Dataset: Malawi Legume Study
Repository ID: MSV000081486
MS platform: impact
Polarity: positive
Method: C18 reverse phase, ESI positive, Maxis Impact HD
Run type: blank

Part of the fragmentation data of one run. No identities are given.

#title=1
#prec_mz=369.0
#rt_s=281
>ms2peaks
m/z 209.1 (12)
m/z 247.9 (16)
m/z 255.5 (12)
m/z 276.5 (21)
m/z 297.5 (26)
m/z 306.5 (13)
m/z 328.5 (28)
m/z 338.5 (49)
m/z 340.0 (21)
m/z 347.5 (46)
m/z 348.5 (100)
m/z 357.5 (13)
m/z 357.5 (60)
m/z 358.0 (12)

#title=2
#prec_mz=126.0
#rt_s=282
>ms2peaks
m/z 84.9 (6)
m/z 85.0 (100)
m/z 85.0 (5)
m/z 103.0 (20)
m/z 117.0 (10)
m/z 121.0 (7)
m/z 125.9 (6)

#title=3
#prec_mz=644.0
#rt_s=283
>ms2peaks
m/z 307.5 (8)
m/z 336.4 (8)
m/z 373.0 (8)
m/z 453.9 (9)
m/z 469.2 (8)
m/z 483.1 (9)
m/z 491.9 (9)
m/z 544.5 (9)
m/z 574.4 (9)
m/z 582.3 (10)
m/z 602.0 (9)
m/z 622.0 (9)
m/z 641.0 (15)
m/z 644.0 (100)

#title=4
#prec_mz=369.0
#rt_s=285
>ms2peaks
m/z 246.9 (8)
m/z 288.5 (18)
m/z 298.5 (8)
m/z 306.5 (7)
m/z 318.5 (11)
m/z 319.4 (10)
m/z 328.5 (11)
m/z 338.5 (29)
m/z 347.5 (24)
m/z 348.5 (100)
m/z 349.0 (10)
m/z 357.5 (32)
m/z 359.0 (9)
m/z 360.0 (8)

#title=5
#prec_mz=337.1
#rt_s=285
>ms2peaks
m/z 99.0 (12)
m/z 169.0 (6)
m/z 177.0 (7)
m/z 290.1 (6)
m/z 293.9 (7)
m/z 295.1 (8)
m/z 302.2 (6)
m/z 307.1 (7)
m/z 310.4 (7)
m/z 317.9 (8)
m/z 323.9 (7)
m/z 331.2 (7)
m/z 337.1 (100)
m/z 337.2 (6)

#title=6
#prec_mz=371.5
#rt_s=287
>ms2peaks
m/z 288.5 (12)
m/z 297.5 (39)
m/z 306.5 (12)
m/z 317.5 (16)
m/z 327.5 (12)
m/z 328.5 (23)
m/z 337.5 (23)
m/z 338.5 (39)
m/z 339.5 (20)
m/z 347.5 (46)
m/z 348.5 (100)
m/z 349.0 (21)
m/z 357.5 (52)
m/z 360.0 (31)

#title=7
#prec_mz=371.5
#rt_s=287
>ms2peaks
m/z 247.9 (10)
m/z 276.5 (11)
m/z 285.5 (9)
m/z 306.5 (11)
m/z 318.5 (9)
m/z 328.0 (11)
m/z 338.5 (39)
m/z 339.0 (19)
m/z 347.5 (45)
m/z 348.0 (9)
m/z 348.5 (100)
m/z 349.0 (20)
m/z 357.5 (47)
m/z 360.0 (9)

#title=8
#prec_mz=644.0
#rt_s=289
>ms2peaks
m/z 207.0 (6)
m/z 269.5 (5)
m/z 278.2 (5)
m/z 311.0 (5)
m/z 326.5 (5)
m/z 498.0 (5)
m/z 562.0 (5)
m/z 593.3 (5)
m/z 602.0 (15)
m/z 618.0 (6)
m/z 641.0 (15)
m/z 643.8 (8)
m/z 644.0 (100)
m/z 644.3 (5)

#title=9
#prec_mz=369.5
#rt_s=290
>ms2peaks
m/z 247.9 (24)
m/z 297.5 (40)
m/z 305.0 (12)
m/z 307.5 (23)
m/z 318.0 (15)
m/z 337.5 (28)
m/z 338.5 (83)
m/z 338.7 (12)
m/z 339.5 (27)
m/z 347.5 (17)
m/z 348.5 (100)
m/z 349.0 (29)
m/z 357.5 (84)
m/z 360.0 (29)

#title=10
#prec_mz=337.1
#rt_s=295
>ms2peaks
m/z 207.1 (3)
m/z 249.0 (3)
m/z 274.9 (3)
m/z 276.1 (4)
m/z 280.0 (4)
m/z 281.1 (4)
m/z 283.9 (5)
m/z 293.5 (3)
m/z 303.3 (4)
m/z 310.8 (4)
m/z 315.9 (3)
m/z 323.2 (5)
m/z 337.1 (100)
m/z 337.2 (4)

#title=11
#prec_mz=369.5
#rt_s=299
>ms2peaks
m/z 247.9 (18)
m/z 278.5 (12)
m/z 286.0 (11)
m/z 297.5 (16)
m/z 316.5 (21)
m/z 319.0 (13)
m/z 337.5 (12)
m/z 338.0 (19)
m/z 338.5 (37)
m/z 339.5 (12)
m/z 347.5 (16)
m/z 348.5 (100)
m/z 349.0 (16)
m/z 357.5 (35)

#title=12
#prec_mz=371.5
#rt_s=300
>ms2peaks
m/z 247.9 (17)
m/z 288.5 (28)
m/z 297.5 (31)
m/z 298.5 (13)
m/z 307.5 (14)
m/z 327.5 (12)
m/z 328.5 (20)
m/z 337.5 (12)
m/z 338.5 (27)
m/z 347.5 (26)
m/z 348.4 (15)
m/z 348.5 (100)
m/z 349.0 (33)
m/z 357.5 (39)

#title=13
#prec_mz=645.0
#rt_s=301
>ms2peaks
m/z 144.2 (46)
m/z 199.0 (40)
m/z 316.9 (40)
m/z 431.0 (39)
m/z 435.0 (46)
m/z 448.9 (44)
m/z 466.9 (40)
m/z 516.6 (60)
m/z 592.0 (41)
m/z 622.0 (40)
m/z 623.0 (40)
m/z 626.1 (37)
m/z 645.0 (100)
m/z 645.3 (50)

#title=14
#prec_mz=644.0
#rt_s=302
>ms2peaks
m/z 151.0 (3)
m/z 157.0 (6)
m/z 286.9 (4)
m/z 395.3 (4)
m/z 400.0 (4)
m/z 555.1 (4)
m/z 568.0 (3)
m/z 600.0 (3)
m/z 602.0 (10)
m/z 611.9 (5)
m/z 641.0 (9)
m/z 641.5 (5)
m/z 643.9 (6)
m/z 644.0 (100)

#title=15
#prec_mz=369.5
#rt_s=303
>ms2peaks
m/z 247.9 (11)
m/z 276.5 (22)
m/z 297.5 (24)
m/z 307.5 (19)
m/z 319.5 (11)
m/z 327.5 (17)
m/z 337.5 (22)
m/z 338.5 (49)
m/z 347.5 (38)
m/z 348.0 (11)
m/z 348.5 (100)
m/z 349.0 (28)
m/z 357.5 (66)
m/z 360.0 (18)

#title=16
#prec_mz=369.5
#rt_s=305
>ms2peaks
m/z 297.5 (19)
m/z 298.5 (12)
m/z 307.5 (12)
m/z 317.5 (10)
m/z 318.5 (11)
m/z 327.5 (27)
m/z 328.5 (29)
m/z 337.5 (10)
m/z 338.5 (30)
m/z 339.5 (16)
m/z 347.5 (47)
m/z 348.5 (100)
m/z 357.5 (30)
m/z 358.0 (10)

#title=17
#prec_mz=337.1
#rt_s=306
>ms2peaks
m/z 110.1 (6)
m/z 213.0 (6)
m/z 216.5 (8)
m/z 261.1 (6)
m/z 283.9 (7)
m/z 302.1 (7)
m/z 306.1 (7)
m/z 315.5 (6)
m/z 331.2 (7)
m/z 331.2 (10)
m/z 335.2 (5)
m/z 337.0 (7)
m/z 337.1 (100)
m/z 337.2 (14)

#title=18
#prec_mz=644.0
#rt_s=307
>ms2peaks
m/z 89.1 (6)
m/z 193.0 (6)
m/z 262.5 (7)
m/z 297.5 (7)
m/z 302.8 (6)
m/z 361.8 (7)
m/z 460.8 (7)
m/z 482.0 (6)
m/z 602.0 (8)
m/z 616.6 (9)
m/z 621.3 (9)
m/z 641.0 (9)
m/z 644.0 (16)
m/z 644.0 (100)

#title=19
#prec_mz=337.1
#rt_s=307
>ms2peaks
m/z 89.1 (7)
m/z 99.0 (6)
m/z 152.0 (6)
m/z 171.0 (9)
m/z 204.9 (12)
m/z 228.0 (8)
m/z 247.0 (10)
m/z 268.1 (8)
m/z 275.0 (8)
m/z 305.7 (9)
m/z 335.2 (7)
m/z 335.2 (6)
m/z 337.0 (6)
m/z 337.1 (100)

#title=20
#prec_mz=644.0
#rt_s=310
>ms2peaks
m/z 183.0 (9)
m/z 259.9 (9)
m/z 327.0 (10)
m/z 457.0 (9)
m/z 552.2 (9)
m/z 554.3 (9)
m/z 558.8 (9)
m/z 561.0 (10)
m/z 591.4 (8)
m/z 603.5 (9)
m/z 640.9 (9)
m/z 641.5 (15)
m/z 642.0 (11)
m/z 644.0 (100)

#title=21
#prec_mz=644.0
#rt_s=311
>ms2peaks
m/z 242.9 (8)
m/z 285.3 (7)
m/z 287.0 (7)
m/z 351.1 (6)
m/z 363.9 (6)
m/z 468.9 (7)
m/z 520.3 (7)
m/z 540.0 (13)
m/z 544.9 (8)
m/z 582.5 (8)
m/z 584.8 (7)
m/z 602.0 (9)
m/z 622.0 (19)
m/z 644.0 (100)

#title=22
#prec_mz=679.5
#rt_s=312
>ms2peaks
m/z 100.0 (7)
m/z 178.9 (7)
m/z 207.1 (7)
m/z 286.9 (7)
m/z 340.0 (6)
m/z 442.5 (7)
m/z 538.4 (8)
m/z 538.5 (12)
m/z 561.4 (6)
m/z 567.0 (8)
m/z 591.7 (7)
m/z 622.0 (7)
m/z 635.0 (6)
m/z 679.5 (100)

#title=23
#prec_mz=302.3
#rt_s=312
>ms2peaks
m/z 100.0 (19)
m/z 173.0 (9)
m/z 191.0 (6)
m/z 211.0 (6)
m/z 231.0 (8)
m/z 263.1 (7)
m/z 266.6 (7)
m/z 272.1 (7)
m/z 275.0 (13)
m/z 279.1 (8)
m/z 283.0 (8)
m/z 295.9 (6)
m/z 302.3 (17)
m/z 302.3 (100)

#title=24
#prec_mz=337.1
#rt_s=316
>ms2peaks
m/z 85.0 (4)
m/z 103.1 (7)
m/z 207.0 (3)
m/z 225.0 (3)
m/z 263.9 (5)
m/z 281.1 (4)
m/z 295.2 (4)
m/z 306.5 (6)
m/z 319.3 (4)
m/z 326.9 (4)
m/z 331.2 (12)
m/z 337.0 (7)
m/z 337.1 (100)
m/z 337.2 (4)

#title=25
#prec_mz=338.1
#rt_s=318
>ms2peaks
m/z 163.0 (23)
m/z 177.1 (15)
m/z 194.0 (14)
m/z 220.9 (32)
m/z 231.0 (14)
m/z 259.2 (17)
m/z 311.9 (17)
m/z 313.2 (14)
m/z 332.2 (15)
m/z 338.1 (100)

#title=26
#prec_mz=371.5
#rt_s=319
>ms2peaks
m/z 268.3 (16)
m/z 289.0 (11)
m/z 297.5 (19)
m/z 306.5 (17)
m/z 307.5 (34)
m/z 317.5 (11)
m/z 318.0 (12)
m/z 337.5 (12)
m/z 338.5 (29)
m/z 339.5 (12)
m/z 348.5 (100)
m/z 349.0 (15)
m/z 357.5 (67)
m/z 358.0 (18)

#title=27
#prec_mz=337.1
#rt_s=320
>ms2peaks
m/z 180.9 (8)
m/z 212.9 (7)
m/z 229.9 (6)
m/z 235.8 (9)
m/z 255.0 (8)
m/z 256.6 (7)
m/z 296.0 (8)
m/z 310.1 (6)
m/z 321.0 (7)
m/z 331.9 (7)
m/z 335.2 (20)
m/z 337.1 (100)
m/z 337.1 (9)
m/z 337.2 (7)

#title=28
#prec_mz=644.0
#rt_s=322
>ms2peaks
m/z 258.1 (8)
m/z 263.0 (7)
m/z 310.0 (8)
m/z 436.9 (7)
m/z 465.2 (8)
m/z 505.0 (8)
m/z 522.1 (7)
m/z 562.9 (10)
m/z 567.4 (9)
m/z 601.9 (8)
m/z 602.0 (13)
m/z 641.0 (9)
m/z 642.0 (7)
m/z 644.0 (100)

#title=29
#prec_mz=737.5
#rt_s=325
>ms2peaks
m/z 138.1 (2)
m/z 389.2 (3)
m/z 450.4 (2)
m/z 455.5 (3)
m/z 496.5 (3)
m/z 622.2 (2)
m/z 678.2 (3)
m/z 685.9 (2)
m/z 693.0 (2)
m/z 709.0 (4)
m/z 713.0 (3)
m/z 716.0 (2)
m/z 717.2 (3)
m/z 737.5 (100)

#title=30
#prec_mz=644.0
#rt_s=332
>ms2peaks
m/z 87.1 (9)
m/z 238.0 (7)
m/z 243.0 (7)
m/z 299.8 (6)
m/z 425.4 (8)
m/z 524.4 (8)
m/z 529.9 (7)
m/z 577.1 (7)
m/z 623.0 (8)
m/z 623.8 (8)
m/z 625.4 (9)
m/z 641.0 (11)
m/z 643.9 (9)
m/z 644.0 (100)

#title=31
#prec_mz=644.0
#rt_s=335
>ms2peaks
m/z 85.1 (6)
m/z 175.1 (5)
m/z 193.0 (6)
m/z 241.2 (6)
m/z 292.4 (5)
m/z 292.9 (6)
m/z 486.5 (5)
m/z 527.2 (9)
m/z 540.6 (7)
m/z 554.3 (5)
m/z 602.0 (6)
m/z 641.0 (16)
m/z 643.9 (8)
m/z 644.0 (100)

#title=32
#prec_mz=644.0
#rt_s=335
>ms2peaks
m/z 229.1 (7)
m/z 232.9 (6)
m/z 301.9 (7)
m/z 357.5 (6)
m/z 359.5 (6)
m/z 467.5 (6)
m/z 555.5 (6)
m/z 555.7 (8)
m/z 600.7 (7)
m/z 602.0 (7)
m/z 616.6 (6)
m/z 641.0 (8)
m/z 643.9 (10)
m/z 644.0 (100)

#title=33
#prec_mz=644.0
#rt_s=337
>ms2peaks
m/z 175.5 (11)
m/z 187.0 (9)
m/z 272.0 (12)
m/z 278.9 (8)
m/z 316.2 (10)
m/z 416.4 (9)
m/z 417.8 (9)
m/z 448.1 (11)
m/z 461.0 (13)
m/z 557.7 (8)
m/z 606.2 (12)
m/z 641.5 (16)
m/z 643.7 (10)
m/z 644.0 (100)

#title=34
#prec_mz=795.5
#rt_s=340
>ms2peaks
m/z 120.1 (6)
m/z 179.0 (8)
m/z 279.1 (5)
m/z 281.4 (8)
m/z 353.1 (7)
m/z 358.1 (5)
m/z 479.3 (6)
m/z 648.3 (6)
m/z 695.9 (7)
m/z 722.1 (6)
m/z 729.9 (7)
m/z 747.9 (6)
m/z 793.4 (7)
m/z 795.5 (100)

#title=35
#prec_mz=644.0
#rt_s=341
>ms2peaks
m/z 242.4 (10)
m/z 265.4 (11)
m/z 307.5 (9)
m/z 337.9 (8)
m/z 354.9 (9)
m/z 486.6 (9)
m/z 556.9 (8)
m/z 587.5 (10)
m/z 602.0 (12)
m/z 608.8 (8)
m/z 613.9 (8)
m/z 622.0 (8)
m/z 641.0 (10)
m/z 644.0 (100)

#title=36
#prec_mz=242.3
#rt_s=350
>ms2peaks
m/z 83.0 (7)
m/z 85.1 (6)
m/z 85.1 (12)
m/z 121.1 (6)
m/z 141.0 (7)
m/z 177.0 (6)
m/z 190.0 (7)
m/z 196.6 (9)
m/z 208.0 (10)
m/z 219.1 (8)
m/z 222.9 (12)
m/z 231.6 (7)
m/z 239.0 (13)
m/z 242.3 (100)

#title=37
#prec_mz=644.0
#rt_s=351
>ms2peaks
m/z 207.0 (13)
m/z 234.1 (9)
m/z 245.1 (8)
m/z 253.0 (7)
m/z 281.0 (7)
m/z 317.1 (16)
m/z 439.1 (7)
m/z 532.4 (7)
m/z 547.0 (12)
m/z 589.1 (7)
m/z 597.6 (8)
m/z 602.5 (8)
m/z 621.6 (12)
m/z 644.0 (100)

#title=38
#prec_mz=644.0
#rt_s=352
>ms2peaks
m/z 109.0 (8)
m/z 144.1 (11)
m/z 145.1 (9)
m/z 248.0 (10)
m/z 281.0 (12)
m/z 317.7 (8)
m/z 319.3 (8)
m/z 330.2 (12)
m/z 374.4 (10)
m/z 562.8 (8)
m/z 641.0 (10)
m/z 642.0 (13)
m/z 643.8 (9)
m/z 644.0 (100)

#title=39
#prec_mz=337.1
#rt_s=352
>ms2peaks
m/z 119.1 (8)
m/z 141.0 (9)
m/z 163.0 (8)
m/z 189.1 (14)
m/z 213.3 (14)
m/z 214.9 (8)
m/z 232.9 (11)
m/z 249.2 (11)
m/z 263.1 (9)
m/z 302.1 (9)
m/z 328.0 (12)
m/z 335.2 (11)
m/z 337.1 (100)
m/z 337.2 (11)

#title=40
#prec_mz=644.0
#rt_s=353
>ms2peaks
m/z 124.1 (6)
m/z 206.9 (6)
m/z 232.0 (7)
m/z 317.1 (17)
m/z 494.3 (7)
m/z 562.0 (6)
m/z 567.3 (6)
m/z 570.1 (7)
m/z 573.0 (8)
m/z 595.0 (6)
m/z 602.0 (13)
m/z 641.5 (12)
m/z 642.5 (6)
m/z 644.0 (100)

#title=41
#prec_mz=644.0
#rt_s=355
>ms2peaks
m/z 119.0 (12)
m/z 173.0 (9)
m/z 207.0 (11)
m/z 243.0 (11)
m/z 317.1 (10)
m/z 357.5 (9)
m/z 426.7 (10)
m/z 439.1 (10)
m/z 496.3 (9)
m/z 560.4 (10)
m/z 569.8 (12)
m/z 597.8 (12)
m/z 603.0 (13)
m/z 644.0 (100)

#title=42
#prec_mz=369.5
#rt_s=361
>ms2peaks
m/z 100.0 (13)
m/z 247.9 (21)
m/z 276.5 (10)
m/z 288.5 (10)
m/z 326.5 (11)
m/z 328.5 (13)
m/z 337.5 (23)
m/z 338.5 (48)
m/z 346.2 (11)
m/z 347.5 (25)
m/z 348.5 (100)
m/z 357.5 (52)
m/z 367.3 (11)
m/z 369.5 (10)

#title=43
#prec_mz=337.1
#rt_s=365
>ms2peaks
m/z 108.0 (7)
m/z 123.1 (6)
m/z 145.0 (6)
m/z 183.1 (9)
m/z 196.1 (6)
m/z 243.0 (7)
m/z 282.3 (7)
m/z 284.9 (9)
m/z 313.9 (11)
m/z 314.2 (9)
m/z 331.2 (10)
m/z 337.0 (9)
m/z 337.1 (100)
m/z 337.3 (9)

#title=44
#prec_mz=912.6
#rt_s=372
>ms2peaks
m/z 133.0 (34)
m/z 206.9 (19)
m/z 210.1 (21)
m/z 435.2 (27)
m/z 570.0 (20)
m/z 615.1 (37)
m/z 633.1 (19)
m/z 638.1 (23)
m/z 651.3 (35)
m/z 739.5 (20)
m/z 769.0 (20)
m/z 875.0 (21)
m/z 912.6 (26)
m/z 912.6 (100)

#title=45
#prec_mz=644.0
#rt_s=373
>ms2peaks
m/z 168.1 (10)
m/z 179.0 (8)
m/z 184.1 (8)
m/z 274.1 (8)
m/z 285.2 (7)
m/z 326.9 (8)
m/z 341.2 (7)
m/z 379.2 (9)
m/z 381.9 (9)
m/z 406.2 (8)
m/z 566.5 (10)
m/z 610.5 (10)
m/z 619.4 (11)
m/z 644.0 (100)

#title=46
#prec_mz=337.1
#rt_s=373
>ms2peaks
m/z 121.1 (10)
m/z 129.0 (7)
m/z 145.0 (12)
m/z 159.8 (9)
m/z 188.1 (7)
m/z 251.0 (8)
m/z 279.1 (7)
m/z 288.9 (8)
m/z 292.0 (7)
m/z 295.2 (8)
m/z 296.4 (10)
m/z 326.9 (10)
m/z 329.0 (14)
m/z 337.1 (100)

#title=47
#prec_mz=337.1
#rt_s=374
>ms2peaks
m/z 153.1 (10)
m/z 179.0 (6)
m/z 188.9 (6)
m/z 232.9 (5)
m/z 247.0 (6)
m/z 257.0 (6)
m/z 278.0 (7)
m/z 324.1 (10)
m/z 331.2 (14)
m/z 337.1 (100)
m/z 337.2 (5)

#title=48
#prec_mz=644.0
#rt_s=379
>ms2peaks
m/z 99.0 (8)
m/z 136.9 (8)
m/z 162.9 (11)
m/z 168.1 (8)
m/z 195.0 (9)
m/z 214.0 (10)
m/z 264.4 (8)
m/z 362.1 (9)
m/z 539.2 (8)
m/z 561.0 (8)
m/z 582.5 (9)
m/z 587.0 (9)
m/z 620.5 (8)
m/z 644.0 (100)

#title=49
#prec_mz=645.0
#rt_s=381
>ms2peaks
m/z 233.8 (46)
m/z 240.3 (40)
m/z 317.1 (33)
m/z 321.0 (94)
m/z 442.9 (32)
m/z 483.2 (35)
m/z 503.2 (33)
m/z 571.5 (53)
m/z 583.7 (40)
m/z 596.8 (46)
m/z 604.0 (35)
m/z 638.8 (38)
m/z 645.0 (100)
m/z 645.1 (44)

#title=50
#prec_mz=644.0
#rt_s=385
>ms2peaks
m/z 208.1 (8)
m/z 224.9 (9)
m/z 243.9 (8)
m/z 250.1 (7)
m/z 345.0 (7)
m/z 362.9 (9)
m/z 388.3 (12)
m/z 424.9 (9)
m/z 509.9 (10)
m/z 578.2 (8)
m/z 595.0 (8)
m/z 599.9 (8)
m/z 623.1 (7)
m/z 644.0 (100)

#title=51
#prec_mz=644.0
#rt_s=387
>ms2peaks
m/z 109.0 (17)
m/z 186.9 (8)
m/z 197.0 (9)
m/z 386.8 (11)
m/z 432.9 (8)
m/z 434.9 (8)
m/z 444.2 (8)
m/z 445.0 (15)
m/z 511.0 (8)
m/z 520.8 (8)
m/z 551.9 (9)
m/z 578.6 (8)
m/z 641.4 (8)
m/z 644.0 (100)

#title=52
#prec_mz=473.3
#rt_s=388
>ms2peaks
m/z 141.0 (8)
m/z 146.1 (12)
m/z 152.0 (8)
m/z 154.9 (10)
m/z 165.1 (8)
m/z 245.0 (8)
m/z 293.2 (9)
m/z 419.1 (9)
m/z 452.3 (9)
m/z 464.2 (15)
m/z 471.1 (10)
m/z 473.3 (18)
m/z 473.3 (100)
m/z 473.4 (13)

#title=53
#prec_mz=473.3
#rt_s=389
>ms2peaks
m/z 187.1 (6)
m/z 188.9 (7)
m/z 227.0 (6)
m/z 228.0 (7)
m/z 291.0 (7)
m/z 295.2 (7)
m/z 300.3 (8)
m/z 312.9 (10)
m/z 390.1 (7)
m/z 406.3 (10)
m/z 428.2 (10)
m/z 430.0 (8)
m/z 444.0 (7)
m/z 473.3 (100)

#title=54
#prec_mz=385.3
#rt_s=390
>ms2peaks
m/z 81.1 (7)
m/z 112.1 (7)
m/z 117.0 (7)
m/z 154.9 (7)
m/z 166.0 (6)
m/z 185.1 (6)
m/z 192.9 (6)
m/z 210.9 (6)
m/z 251.1 (7)
m/z 322.0 (7)
m/z 337.0 (6)
m/z 369.1 (7)
m/z 370.0 (6)
m/z 385.3 (100)

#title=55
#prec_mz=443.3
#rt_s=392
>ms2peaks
m/z 165.0 (10)
m/z 192.9 (9)
m/z 199.0 (8)
m/z 255.1 (9)
m/z 258.0 (8)
m/z 263.3 (11)
m/z 313.2 (9)
m/z 381.3 (8)
m/z 382.1 (9)
m/z 400.9 (8)
m/z 408.2 (8)
m/z 418.9 (12)
m/z 441.3 (9)
m/z 443.3 (100)

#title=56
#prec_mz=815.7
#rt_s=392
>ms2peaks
m/z 184.1 (100)
m/z 184.3 (8)
m/z 185.1 (8)
m/z 212.0 (6)
m/z 225.2 (7)
m/z 348.9 (9)
m/z 377.6 (6)
m/z 540.6 (10)
m/z 554.5 (5)
m/z 667.0 (5)
m/z 668.2 (6)
m/z 751.3 (5)
m/z 771.1 (5)
m/z 815.7 (17)

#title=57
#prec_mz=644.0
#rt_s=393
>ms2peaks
m/z 190.0 (6)
m/z 260.1 (8)
m/z 303.0 (6)
m/z 303.2 (6)
m/z 323.2 (7)
m/z 367.3 (7)
m/z 372.9 (7)
m/z 451.8 (6)
m/z 504.7 (7)
m/z 506.0 (7)
m/z 572.0 (7)
m/z 587.4 (8)
m/z 642.0 (6)
m/z 644.0 (100)

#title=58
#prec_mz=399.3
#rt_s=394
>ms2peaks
m/z 101.1 (7)
m/z 115.0 (7)
m/z 116.0 (6)
m/z 119.0 (7)
m/z 134.0 (8)
m/z 194.9 (6)
m/z 243.1 (9)
m/z 251.9 (12)
m/z 287.2 (7)
m/z 300.0 (7)
m/z 353.9 (7)
m/z 357.0 (11)
m/z 397.3 (7)
m/z 399.3 (100)

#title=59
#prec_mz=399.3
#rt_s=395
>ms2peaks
m/z 75.1 (7)
m/z 112.1 (9)
m/z 116.0 (11)
m/z 134.0 (11)
m/z 144.1 (7)
m/z 302.9 (9)
m/z 337.2 (13)
m/z 367.0 (17)
m/z 367.5 (13)
m/z 377.0 (18)
m/z 378.0 (15)
m/z 387.0 (10)
m/z 399.2 (11)
m/z 399.3 (100)

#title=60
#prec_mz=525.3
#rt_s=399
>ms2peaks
m/z 106.1 (31)
m/z 155.0 (8)
m/z 186.1 (12)
m/z 242.0 (11)
m/z 339.3 (13)
m/z 341.3 (100)
m/z 342.3 (9)
m/z 354.3 (7)
m/z 421.3 (10)
m/z 486.5 (7)
m/z 508.3 (9)
m/z 522.8 (8)
m/z 523.3 (8)
m/z 525.4 (94)
